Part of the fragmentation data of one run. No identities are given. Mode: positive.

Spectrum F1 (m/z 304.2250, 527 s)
MEDIUM (5-30%): 171.8133, 177.9852, 193.1039, 213.2377, 214.1031, 276.1348
LARGE (>30%): 212.2337

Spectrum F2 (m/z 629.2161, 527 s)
LARGE (>30%): 150.9873, 173.1458, 183.0685, 207.0966, 334.2613, 335.2173, 393.2686, 598.4105, 608.6928, 626.3829

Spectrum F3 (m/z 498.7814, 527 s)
LARGE (>30%): 158.9628, 172.1107, 176.9592, 204.0860, 208.9797, 217.0457, 226.9552, 390.2535, 495.5944, 495.6963

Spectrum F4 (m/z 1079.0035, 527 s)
MEDIUM (5-30%): 243.9428, 342.1302, 360.9012, 416.3795, 1038.6083
LARGE (>30%): 361.1206, 401.9556, 430.9224, 432.4429, 1077.2588

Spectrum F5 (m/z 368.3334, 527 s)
LARGE (>30%): 129.9885, 208.0284, 250.1535, 259.8303, 324.3236, 325.3127, 351.2013, 366.3205

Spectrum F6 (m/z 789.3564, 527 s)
LARGE (>30%): 122.0951, 130.1596, 223.0594, 226.9538, 243.9394, 346.1613, 617.3931, 637.3442, 677.4129, 787.5181

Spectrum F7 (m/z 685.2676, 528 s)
LARGE (>30%): 163.1421, 384.1422, 402.6744, 440.2028, 441.2115, 576.0195, 614.4381, 648.9431, 669.8345, 683.4276

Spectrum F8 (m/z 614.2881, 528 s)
MEDIUM (5-30%): 158.9621, 208.0429, 219.2593, 295.3282, 301.0607, 391.1881, 473.1609
LARGE (>30%): 390.1905, 502.3126, 503.3108

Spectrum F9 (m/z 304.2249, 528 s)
LARGE (>30%): 122.0954, 182.1085, 212.2397, 213.2479, 240.1359, 243.8791, 259.0963, 286.1322, 290.1761, 302.1909

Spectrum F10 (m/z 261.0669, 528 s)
MEDIUM (5-30%): 141.0493
LARGE (>30%): 165.0874, 170.0726, 182.0790, 220.1088, 221.1287, 230.1447, 231.1089, 245.1114

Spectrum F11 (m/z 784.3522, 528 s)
MEDIUM (5-30%): 118.1302, 123.0980, 158.9632, 207.1013, 273.1599, 443.2497, 674.4473, 686.4366, 782.5198
LARGE (>30%): 122.0961

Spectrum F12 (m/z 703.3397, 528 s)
LARGE (>30%): 158.9611, 226.9513, 320.1572, 375.1800, 376.1692, 479.2636, 591.3820, 699.9902, 701.4232, 701.5134

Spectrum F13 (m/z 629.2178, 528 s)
LARGE (>30%): 109.0305, 139.0051, 162.8677, 173.8569, 194.1231, 272.1674, 303.2540, 436.2799, 563.3602, 598.8636

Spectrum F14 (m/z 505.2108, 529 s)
LARGE (>30%): 122.0976, 158.9632, 179.0889, 215.0274, 226.9524, 243.1182, 371.1648, 372.1654, 503.3523, 503.3817

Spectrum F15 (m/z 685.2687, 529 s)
LARGE (>30%): 440.2070, 497.2730, 552.3340, 621.4183, 683.4762

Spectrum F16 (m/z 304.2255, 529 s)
LARGE (>30%): 153.0977, 185.1152, 212.2364, 213.2419, 287.1190

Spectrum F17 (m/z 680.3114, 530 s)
MEDIUM (5-30%): 440.1863, 440.2107, 496.2668, 663.4564
LARGE (>30%): 439.2054, 495.2656, 551.3231, 552.3331, 607.3891, 608.3894

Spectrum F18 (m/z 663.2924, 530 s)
MEDIUM (5-30%): 383.1409, 440.2057, 551.3249, 552.3267, 608.3900
LARGE (>30%): 327.0773, 439.2025, 495.2611, 496.2607, 661.4712

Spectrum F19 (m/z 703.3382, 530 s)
LARGE (>30%): 158.9598, 226.9485, 265.9612, 377.1967, 431.2401, 487.3698, 589.4006, 591.3783, 701.4068, 701.5057

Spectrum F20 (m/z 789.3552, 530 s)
MEDIUM (5-30%): 123.0976, 158.9629, 279.0843, 677.4282, 787.5415
LARGE (>30%): 122.0951, 130.1570, 226.9517, 297.0829, 787.5632

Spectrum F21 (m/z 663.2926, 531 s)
MEDIUM (5-30%): 158.9644, 384.1443, 607.4022
LARGE (>30%): 383.1416, 439.2017, 440.1995, 495.2658, 496.2695, 551.3273, 661.4650

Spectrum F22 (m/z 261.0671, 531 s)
LARGE (>30%): 132.0729, 175.0527, 184.0985, 191.0901, 230.0870, 241.0493, 245.1298, 246.1279

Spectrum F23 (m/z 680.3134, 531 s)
MEDIUM (5-30%): 307.1163, 440.2072, 496.2710, 608.3959
LARGE (>30%): 383.1404, 439.2043, 495.2653, 551.3289, 552.3314, 607.3855

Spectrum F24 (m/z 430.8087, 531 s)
MEDIUM (5-30%): 192.0901, 225.1478, 226.9521, 311.3335, 312.2961, 428.2972, 429.1750
LARGE (>30%): 158.9648, 311.2904

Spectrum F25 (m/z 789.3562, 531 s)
MEDIUM (5-30%): 235.1111, 279.0840, 495.2664, 663.4376, 727.5252, 729.5057, 787.5512
LARGE (>30%): 122.0960, 123.0984, 130.1589

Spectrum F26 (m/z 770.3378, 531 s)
MEDIUM (5-30%): 109.0786, 151.0215, 158.9644, 179.0701, 218.9997, 226.9513, 264.1952, 685.4449, 704.5883
LARGE (>30%): 108.0808

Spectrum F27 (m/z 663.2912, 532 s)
MEDIUM (5-30%): 384.1442, 497.2704, 607.3875
LARGE (>30%): 327.0791, 383.1398, 439.2039, 440.2060, 495.2651, 496.2720, 551.3323

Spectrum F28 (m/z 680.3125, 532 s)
MEDIUM (5-30%): 327.0759, 440.2065
LARGE (>30%): 383.1391, 439.2009, 495.2671, 496.2708, 551.3264, 552.3302, 607.3947, 608.3982

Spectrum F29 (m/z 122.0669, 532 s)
LARGE (>30%): 102.9296, 106.0650, 107.0748, 108.0807, 111.0241, 120.0794

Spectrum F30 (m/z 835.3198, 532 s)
MEDIUM (5-30%): 107.8884, 172.1154, 174.0788, 174.1264, 175.1247, 226.9516, 362.9286, 685.4435, 686.4341
LARGE (>30%): 173.0784

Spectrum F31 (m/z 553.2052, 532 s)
MEDIUM (5-30%): 156.0770, 213.1141, 286.0444, 442.2275
LARGE (>30%): 298.3428, 441.2153, 497.2764, 498.2808, 550.6238, 551.3516

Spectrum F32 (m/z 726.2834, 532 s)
MEDIUM (5-30%): 687.4384
LARGE (>30%): 685.4359, 686.4382

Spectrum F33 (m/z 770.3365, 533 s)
MEDIUM (5-30%): 108.1159, 109.0763, 158.9618, 226.9499, 359.8645, 386.2980, 495.2730, 685.4185, 733.9006
LARGE (>30%): 108.0801

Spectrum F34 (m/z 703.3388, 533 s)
MEDIUM (5-30%): 303.1324, 700.8112
LARGE (>30%): 158.9610, 226.9498, 371.1548, 408.7432, 439.2068, 456.4783, 701.4070, 701.5098

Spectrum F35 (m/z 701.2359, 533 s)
LARGE (>30%): 107.9689, 191.0378, 191.0738, 192.1507, 196.2526, 226.9512, 227.9546, 311.2905, 698.9731, 699.4792

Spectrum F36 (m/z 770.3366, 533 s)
MEDIUM (5-30%): 108.0537, 109.0742, 158.9628, 226.9512, 227.9546, 391.2917, 436.1919, 438.2851, 686.4395
LARGE (>30%): 108.0809

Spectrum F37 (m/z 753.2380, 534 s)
MEDIUM (5-30%): 226.9553, 237.1073, 292.1895, 302.1455, 557.3666, 686.9548, 687.4434, 751.5443
LARGE (>30%): 685.4341, 686.4352

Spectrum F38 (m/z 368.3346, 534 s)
LARGE (>30%): 134.8988, 146.0612, 186.8849, 215.1204, 327.2716, 361.1050, 362.8323

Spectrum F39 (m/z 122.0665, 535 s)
MEDIUM (5-30%): 100.9602, 105.0523, 106.0112, 108.0792, 120.0750
LARGE (>30%): 106.0674, 107.0725

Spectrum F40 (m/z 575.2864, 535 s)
LARGE (>30%): 129.9903, 130.0564, 182.0491, 291.8935, 333.1737, 351.1905, 373.1792, 463.3040, 465.3136, 573.4471

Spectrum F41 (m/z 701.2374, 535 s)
MEDIUM (5-30%): 311.2991, 697.4444
LARGE (>30%): 158.9650, 226.9524, 294.9400, 312.3011, 591.3745, 686.4434, 698.2732, 699.4912

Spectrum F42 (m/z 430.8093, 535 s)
LARGE (>30%): 139.9567, 148.9131, 158.9672, 184.8904, 226.9579, 228.1047, 291.1799, 309.0934, 309.3174, 311.2987

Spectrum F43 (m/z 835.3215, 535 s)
MEDIUM (5-30%): 158.9668, 172.1088, 174.0812, 226.9499, 362.9212, 535.3958, 685.4382, 832.6021
LARGE (>30%): 173.0781, 175.1227

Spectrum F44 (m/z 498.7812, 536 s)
LARGE (>30%): 129.9871, 140.1428, 145.9625, 158.9628, 226.9471, 285.0284, 292.0806, 371.1736, 496.3250, 496.3870

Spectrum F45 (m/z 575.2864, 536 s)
LARGE (>30%): 107.9626, 129.9825, 135.0073, 351.1709, 371.1589, 432.0613, 463.2915, 463.3492, 464.3048, 573.3852

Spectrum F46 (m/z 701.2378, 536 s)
LARGE (>30%): 143.8852, 158.9638, 226.9465, 228.9470, 249.9359, 427.2676, 553.3842, 669.9924, 685.4232, 699.4884

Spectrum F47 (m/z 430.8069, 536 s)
MEDIUM (5-30%): 182.8905, 296.3441, 311.2975, 312.2955
LARGE (>30%): 129.9882, 158.9661, 185.1591, 226.9557, 309.2857, 311.0487

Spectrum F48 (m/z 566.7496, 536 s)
MEDIUM (5-30%): 162.9409, 199.0561, 532.8427, 564.8667
LARGE (>30%): 158.9620, 226.9511, 227.9581, 563.3257, 563.3821, 564.3814

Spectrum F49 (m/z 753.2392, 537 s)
MEDIUM (5-30%): 158.9642, 193.1201, 204.9536, 226.9476, 265.9868, 422.2880, 607.3911, 686.4296, 687.4343
LARGE (>30%): 685.4329

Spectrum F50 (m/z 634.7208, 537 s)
MEDIUM (5-30%): 107.9688, 167.9892, 215.1173, 311.3020, 371.3690, 478.1469, 598.9108, 631.4455
LARGE (>30%): 158.9635, 226.9492

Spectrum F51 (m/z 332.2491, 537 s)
MEDIUM (5-30%): 227.0208, 330.2194
LARGE (>30%): 102.0891, 129.9859, 172.1210, 224.1154, 240.2683, 241.2817, 315.1832, 329.2762

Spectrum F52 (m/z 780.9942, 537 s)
SMALL (<5%): 203.1115, 281.9454, 396.4395, 575.4225, 685.4177
MEDIUM (5-30%): 106.0635, 107.0718, 123.0986, 777.5588
LARGE (>30%): 122.0962

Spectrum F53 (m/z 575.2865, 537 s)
MEDIUM (5-30%): 162.1265, 249.1122, 352.2195, 443.0601, 463.3492, 562.3012, 573.4039
LARGE (>30%): 351.1763, 463.2954, 464.3127

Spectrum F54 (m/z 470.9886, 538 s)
MEDIUM (5-30%): 129.9887, 150.1104, 173.1171, 183.1463, 258.1863, 275.1033, 413.2736, 469.3456
LARGE (>30%): 116.0522, 172.1151

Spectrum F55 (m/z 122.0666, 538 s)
MEDIUM (5-30%): 108.0764
LARGE (>30%): 106.0647, 107.0726, 120.0825

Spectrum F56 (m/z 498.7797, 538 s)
LARGE (>30%): 123.9361, 158.9640, 173.1198, 207.1420, 223.0025, 226.9460, 252.8706, 467.3033, 496.3225, 496.8347

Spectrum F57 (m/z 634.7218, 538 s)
MEDIUM (5-30%): 283.2576, 301.1842, 330.1508, 564.3749, 598.4239, 598.9279, 632.4186, 632.8591
LARGE (>30%): 158.9639, 226.9499

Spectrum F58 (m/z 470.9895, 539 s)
MEDIUM (5-30%): 106.0030, 128.1500, 178.0805, 179.0965, 230.1170, 355.1015, 469.3045
LARGE (>30%): 116.0532, 172.1166, 173.1162

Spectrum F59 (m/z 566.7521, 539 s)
MEDIUM (5-30%): 129.9905, 158.9626, 167.0825, 197.9737, 226.9485, 430.4289, 563.8640, 563.9642, 564.9094
LARGE (>30%): 563.3757

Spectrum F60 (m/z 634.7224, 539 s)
LARGE (>30%): 158.9646, 226.9530, 227.0238, 227.9502, 283.2644, 294.9890, 311.2990, 391.9193, 608.4216, 632.4036

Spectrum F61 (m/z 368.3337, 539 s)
LARGE (>30%): 108.0847, 137.1782, 142.1573, 166.9813, 185.0609, 228.9983, 283.2603, 324.3149, 354.2057, 366.4075

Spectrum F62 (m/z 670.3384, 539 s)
LARGE (>30%): 158.9640, 226.9560, 283.2617, 287.2773, 294.0634, 311.2966, 447.2512, 471.3173, 558.3766, 647.4467

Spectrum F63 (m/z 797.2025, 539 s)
LARGE (>30%): 136.1099, 226.9503, 265.9566, 292.1213, 371.1658, 442.3106, 463.2722, 763.5175, 795.5424, 795.6290

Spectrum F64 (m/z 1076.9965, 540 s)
LARGE (>30%): 226.9530, 243.9419, 265.9588, 285.0115, 320.8619, 343.0100, 458.2696, 479.1964, 702.8717, 945.3534

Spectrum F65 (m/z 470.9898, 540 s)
MEDIUM (5-30%): 129.9901, 135.0025, 138.9204, 173.1187, 347.1732, 412.3884, 469.3253, 469.3755
LARGE (>30%): 116.0538, 172.1149

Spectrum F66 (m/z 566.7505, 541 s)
MEDIUM (5-30%): 122.0886, 179.9793, 244.9677, 545.3660, 564.6103
LARGE (>30%): 131.0889, 158.9649, 226.9528, 563.3741, 564.3779

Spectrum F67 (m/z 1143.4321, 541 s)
LARGE (>30%): 158.9690, 219.1755, 226.9512, 232.9001, 362.9285, 363.1426, 430.8629, 470.2554, 541.1205, 669.1639

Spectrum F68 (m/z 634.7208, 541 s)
LARGE (>30%): 99.9330, 226.9500, 283.2686, 303.1392, 305.2148, 311.2957, 362.9241, 599.4277, 631.4344, 633.0800

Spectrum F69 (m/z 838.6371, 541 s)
MEDIUM (5-30%): 129.9906, 175.1201, 196.0101, 229.1129, 332.3316
LARGE (>30%): 158.9615, 173.0796, 226.9515, 362.9242, 430.9106

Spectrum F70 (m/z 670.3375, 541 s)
LARGE (>30%): 199.0878, 226.9524, 265.9665, 283.2619, 284.2572, 311.2932, 312.2923, 558.3618, 668.2632, 668.4503

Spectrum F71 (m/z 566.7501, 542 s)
MEDIUM (5-30%): 135.0793, 156.9535, 259.0000, 312.3353, 562.9584, 564.3752, 564.6121
LARGE (>30%): 158.9644, 226.9509, 563.3716

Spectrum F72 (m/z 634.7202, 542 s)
MEDIUM (5-30%): 159.9703, 200.9535, 283.2629, 403.2094, 559.3518, 598.3763, 610.2060, 614.0270
LARGE (>30%): 158.9648, 226.9516

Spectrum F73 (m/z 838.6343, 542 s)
MEDIUM (5-30%): 158.9642, 164.1145, 173.0782, 174.0799, 174.9370, 178.0941, 225.0195, 362.9281, 430.9259
LARGE (>30%): 226.9507

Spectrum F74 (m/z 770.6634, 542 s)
MEDIUM (5-30%): 108.0849, 109.0751, 191.0875, 227.9555, 243.9380, 292.1184, 430.9102, 455.2674
LARGE (>30%): 158.9646, 226.9504

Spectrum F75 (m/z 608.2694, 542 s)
LARGE (>30%): 129.9862, 243.9442, 265.9607, 283.2681, 311.3047, 427.6799, 577.8835, 605.2556, 605.4127, 606.4021

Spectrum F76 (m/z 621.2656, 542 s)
LARGE (>30%): 158.9593, 226.9492, 243.9473, 271.9670, 273.1696, 297.2660, 311.2810, 352.9041, 618.5577, 619.4156

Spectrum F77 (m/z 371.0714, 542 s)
MEDIUM (5-30%): 282.2769, 301.0950, 324.3185
LARGE (>30%): 166.0015, 246.1780, 255.2471, 265.1117, 283.2642, 368.4233, 369.4338

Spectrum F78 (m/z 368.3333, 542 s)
LARGE (>30%): 100.0744, 183.1412, 225.9191, 254.2464, 261.1118, 293.1329, 297.0303, 324.3225, 325.1674, 352.3808

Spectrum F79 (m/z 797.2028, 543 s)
LARGE (>30%): 187.0402, 226.9584, 301.2055, 357.1505, 388.8549, 466.8138, 549.1656, 609.4246, 762.5292, 795.5435

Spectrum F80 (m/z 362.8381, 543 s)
MEDIUM (5-30%): 268.2935, 344.1910
LARGE (>30%): 147.0757, 158.9649, 186.1321, 226.9492, 303.2122

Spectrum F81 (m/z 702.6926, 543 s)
MEDIUM (5-30%): 121.0880, 227.9624, 267.0985, 362.9237, 366.3852, 415.2754, 699.0105, 700.4022
LARGE (>30%): 158.9638, 226.9498

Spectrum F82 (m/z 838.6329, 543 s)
MEDIUM (5-30%): 227.0092, 242.9163, 265.2802, 294.9389, 362.9268, 553.0574, 710.0988
LARGE (>30%): 158.9633, 226.9518, 430.9185

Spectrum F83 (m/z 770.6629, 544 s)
MEDIUM (5-30%): 110.9780, 117.0208, 122.0997, 180.1237, 208.9623, 362.9274, 430.9098, 592.8293
LARGE (>30%): 158.9647, 226.9514

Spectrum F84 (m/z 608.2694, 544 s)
LARGE (>30%): 199.0901, 221.0761, 226.9454, 269.7625, 282.2802, 355.0729, 454.9574, 605.4266, 606.1616, 606.3902

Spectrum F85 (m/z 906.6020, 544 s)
MEDIUM (5-30%): 158.9657, 213.0560, 261.0764, 294.9519, 314.1811, 362.9251, 430.9196, 435.2450, 903.5557
LARGE (>30%): 226.9512

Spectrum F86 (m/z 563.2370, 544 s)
MEDIUM (5-30%): 117.9614, 164.1425, 221.0752, 281.3052, 282.2724, 376.3723, 560.3751
LARGE (>30%): 158.9634, 226.9510, 561.3965

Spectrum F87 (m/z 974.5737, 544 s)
MEDIUM (5-30%): 158.9673, 226.9972, 265.9696, 363.9384, 409.1537, 496.5384, 912.4614
LARGE (>30%): 226.9491, 362.9219, 430.9136

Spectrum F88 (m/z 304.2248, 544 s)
MEDIUM (5-30%): 105.0708, 129.0802, 156.1740, 172.1161, 188.1441, 199.0115, 213.2391, 263.1257, 275.1469
LARGE (>30%): 212.2367

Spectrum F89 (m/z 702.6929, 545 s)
MEDIUM (5-30%): 158.9636, 213.1286, 214.1118, 292.2408, 326.9839, 362.9202, 543.2167, 565.1222, 669.4744
LARGE (>30%): 226.9513

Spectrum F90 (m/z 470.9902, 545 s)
MEDIUM (5-30%): 188.1169, 191.9992, 265.9614, 343.8921, 453.2440, 469.3068, 469.3801
LARGE (>30%): 116.0527, 132.9803, 172.1161

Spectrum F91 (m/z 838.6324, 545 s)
MEDIUM (5-30%): 158.9628, 174.9370, 213.2362, 258.9040, 294.9422, 362.9230, 430.9162, 431.9171, 638.3293
LARGE (>30%): 226.9510

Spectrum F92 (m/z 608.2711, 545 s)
LARGE (>30%): 135.0099, 158.9644, 226.9433, 249.0781, 265.9592, 386.1965, 576.3679, 605.4317, 606.3901, 606.4753

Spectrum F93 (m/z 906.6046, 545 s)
MEDIUM (5-30%): 160.9657, 226.1435, 245.1486, 294.9344, 345.2257, 498.8992
LARGE (>30%): 158.9606, 226.9499, 362.9276, 430.9066

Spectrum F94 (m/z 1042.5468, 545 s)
MEDIUM (5-30%): 158.9635, 225.9669, 362.9232, 364.9277, 402.8858, 447.9084, 498.8975, 502.8693
LARGE (>30%): 226.9516, 430.9066

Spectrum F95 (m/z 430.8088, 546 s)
MEDIUM (5-30%): 95.0968, 172.1082, 220.1677, 226.9523, 271.8521, 293.2351, 312.3048, 365.0949
LARGE (>30%): 158.9643, 311.2928

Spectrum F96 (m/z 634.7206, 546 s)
MEDIUM (5-30%): 111.0451, 227.9532, 230.9272, 266.2275, 283.2641, 362.9292, 579.3483, 600.7543
LARGE (>30%): 158.9644, 226.9518

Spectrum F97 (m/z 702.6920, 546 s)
MEDIUM (5-30%): 110.0615, 144.0765, 194.9974, 217.1277, 294.9430, 557.9264, 700.3423, 700.4793
LARGE (>30%): 158.9626, 226.9507

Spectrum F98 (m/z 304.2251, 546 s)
MEDIUM (5-30%): 172.1051, 180.2011, 203.2051, 213.2332, 243.7421, 261.1458, 302.2357
LARGE (>30%): 212.2337

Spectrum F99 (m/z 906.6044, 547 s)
MEDIUM (5-30%): 155.0766, 294.9304, 311.9239, 357.1583, 498.8947, 835.9063
LARGE (>30%): 158.9652, 226.9531, 362.9222, 430.9102

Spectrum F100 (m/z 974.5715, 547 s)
MEDIUM (5-30%): 158.9636, 227.9589, 294.9392, 324.8748, 431.9276, 434.8922, 498.8907
LARGE (>30%): 226.9509, 362.9222, 430.9103

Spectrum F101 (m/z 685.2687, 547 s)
LARGE (>30%): 158.9685, 199.1013, 225.0523, 226.9525, 234.8969, 490.5826, 522.1750, 621.3970, 648.3697, 683.4180

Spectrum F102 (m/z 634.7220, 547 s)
MEDIUM (5-30%): 252.9657, 362.9278, 565.1253, 590.6648, 598.4006, 603.3469, 604.3494, 632.4771
LARGE (>30%): 158.9647, 226.9518

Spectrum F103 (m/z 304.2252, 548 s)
MEDIUM (5-30%): 194.1865, 213.2447, 273.1167, 289.1628
LARGE (>30%): 176.1445, 212.2407, 215.1350, 247.1464, 261.1373, 302.1593

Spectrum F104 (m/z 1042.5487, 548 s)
MEDIUM (5-30%): 127.1136, 297.1055, 410.8581, 498.8947, 634.8528, 634.8911, 702.8593
LARGE (>30%): 226.9518, 362.9202, 430.9125

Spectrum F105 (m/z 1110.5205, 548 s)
MEDIUM (5-30%): 294.9359, 301.2187, 429.1625, 498.9034, 499.9097, 566.8943, 685.4533
LARGE (>30%): 226.9529, 362.9276, 430.9174

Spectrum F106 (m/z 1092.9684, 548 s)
MEDIUM (5-30%): 291.1902, 362.9254, 446.8850, 509.1319, 570.8667, 702.8828
LARGE (>30%): 226.9495, 265.9705, 272.9753, 430.9041

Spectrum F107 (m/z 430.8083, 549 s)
MEDIUM (5-30%): 98.9684, 146.8102, 179.1099, 187.1107, 311.3474, 313.3030, 377.3803
LARGE (>30%): 158.9628, 226.9497, 311.2923

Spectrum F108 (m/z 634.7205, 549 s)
MEDIUM (5-30%): 242.9161, 311.2924, 406.8820, 491.2304, 529.3665, 569.9872, 598.3964, 632.3840
LARGE (>30%): 158.9641, 226.9507

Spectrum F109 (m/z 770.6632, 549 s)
MEDIUM (5-30%): 156.9309, 158.9633, 174.9368, 294.9360, 362.9249, 404.8011, 430.9172, 542.8790, 566.1213
LARGE (>30%): 226.9514

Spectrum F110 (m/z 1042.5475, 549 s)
MEDIUM (5-30%): 132.9480, 219.0644, 294.9395, 489.8904, 498.9004, 608.4220
LARGE (>30%): 158.9611, 226.9521, 362.9254, 430.9153

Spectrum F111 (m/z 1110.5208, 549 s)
MEDIUM (5-30%): 227.9515, 294.9433, 450.2909, 498.8950, 566.8878, 726.7521
LARGE (>30%): 158.9637, 226.9493, 362.9252, 430.9168

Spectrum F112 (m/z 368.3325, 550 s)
MEDIUM (5-30%): 219.1086, 364.8170
LARGE (>30%): 142.9510, 184.8904, 232.1504, 283.2605, 320.8300, 320.8977, 324.3137, 350.1871

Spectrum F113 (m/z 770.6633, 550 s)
MEDIUM (5-30%): 101.0002, 106.9539, 108.0806, 294.9383, 304.2629, 386.1882, 430.9168, 768.6243
LARGE (>30%): 158.9648, 226.9506

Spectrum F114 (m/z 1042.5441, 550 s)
MEDIUM (5-30%): 281.0638, 432.8977, 465.2007, 498.8961, 499.8940, 500.8802, 599.3595
LARGE (>30%): 226.9532, 362.9292, 430.9182

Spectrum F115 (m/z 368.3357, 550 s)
LARGE (>30%): 107.0857, 159.9420, 219.2059, 307.1476, 309.7972, 324.3110, 324.3250, 324.3348, 351.1822

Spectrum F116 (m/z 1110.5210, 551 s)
MEDIUM (5-30%): 238.9065, 258.9037, 308.9045, 378.8975, 430.9154, 566.8859, 689.0115, 702.8530
LARGE (>30%): 226.9510, 498.9063

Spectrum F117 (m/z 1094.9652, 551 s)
LARGE (>30%): 226.9505, 242.9285, 363.1539, 432.2396, 449.3707, 540.8576, 551.9202, 678.9192, 748.9653, 772.0491

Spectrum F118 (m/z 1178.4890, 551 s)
MEDIUM (5-30%): 106.9477, 362.9289, 431.9128, 498.9023, 520.7656, 609.8858, 932.7540, 1122.7479
LARGE (>30%): 226.9527, 430.9124

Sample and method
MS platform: maXis
Preparation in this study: Compounds diluted from 10 mM DMSO stock into methanol to 10 µM; Kinetex C18 column, 7 min water-acetonitrile gradient with 0.1% formic acid, Bruker maXis qTOF, positive ESI, data-dependent MS/MS.
Extract: methanol
Material: BREVICARINE
Run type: standard
Method: Bruker maXis qTOF, C18, positive ESI, data-dependent MS/MS
Title: Pretwick Phytochemical Library (NIH)
